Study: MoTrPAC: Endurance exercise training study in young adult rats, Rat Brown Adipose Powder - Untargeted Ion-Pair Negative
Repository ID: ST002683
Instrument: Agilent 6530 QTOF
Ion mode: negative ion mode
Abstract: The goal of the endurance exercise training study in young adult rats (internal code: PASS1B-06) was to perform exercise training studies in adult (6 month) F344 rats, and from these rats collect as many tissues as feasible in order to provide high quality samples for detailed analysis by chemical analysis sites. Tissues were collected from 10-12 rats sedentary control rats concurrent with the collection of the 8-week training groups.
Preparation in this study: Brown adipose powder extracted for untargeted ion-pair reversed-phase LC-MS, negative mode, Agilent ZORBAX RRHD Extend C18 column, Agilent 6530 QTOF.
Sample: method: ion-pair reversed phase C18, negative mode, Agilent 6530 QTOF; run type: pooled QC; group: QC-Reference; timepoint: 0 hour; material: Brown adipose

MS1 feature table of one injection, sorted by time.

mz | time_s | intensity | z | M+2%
141.011 | 843 | 3.2e3 | - | -
1135.014 | 843 | 3.1e3 | - | -
467.270 | 843 | 3.0e3 | - | -
1111.014 | 843 | 2.9e3 | 1 | 90
1193.020 | 843 | 2.8e3 | - | -
1031.008 | 843 | 2.8e3 | - | -
1173.015 | 843 | 2.8e3 | - | -
1009.002 | 843 | 2.6e3 | - | -
1080.018 | 843 | 2.5e3 | - | -
1039.191 | 843 | 2.5e3 | - | -
1115.017 | 843 | 2.5e3 | - | -
1053.008 | 843 | 2.4e3 | - | -
940.999 | 843 | 2.4e3 | - | -
1033.006 | 843 | 2.4e3 | - | -
741.004 | 843 | 2.4e3 | - | -
973.004 | 843 | 2.2e3 | - | -
999.009 | 843 | 2.2e3 | - | -
921.006 | 843 | 1.9e3 | - | -
389.295 | 844 | 4.3e3 | - | -
328.188 | 844 | 3.7e3 | - | -
1181.014 | 844 | 3.7e3 | - | -
1177.017 | 844 | 3.4e3 | - | -
1189.014 | 844 | 3.1e3 | - | -
115.916 | 844 | 3.0e3 | - | -
1107.014 | 844 | 3.0e3 | - | -
1029.013 | 844 | 2.8e3 | - | -
1049.010 | 844 | 2.6e3 | - | -
391.274 | 844 | 2.6e3 | - | -
1130.027 | 844 | 2.1e3 | - | -
943.007 | 844 | 2.0e3 | - | -
930.014 | 844 | 1.9e3 | - | -
1089.001 | 845 | 3.5e3 | - | -
1197.016 | 845 | 2.9e3 | - | -
225.916 | 845 | 2.1e3 | - | -
1149.014 | 846 | 2.7e3 | - | -
1139.014 | 847 | 3.0e3 | - | -
1010.994 | 847 | 3.0e3 | - | -
986.990 | 847 | 2.3e3 | - | -
995.006 | 847 | 2.0e3 | - | -
1131.010 | 848 | 3.6e3 | - | -
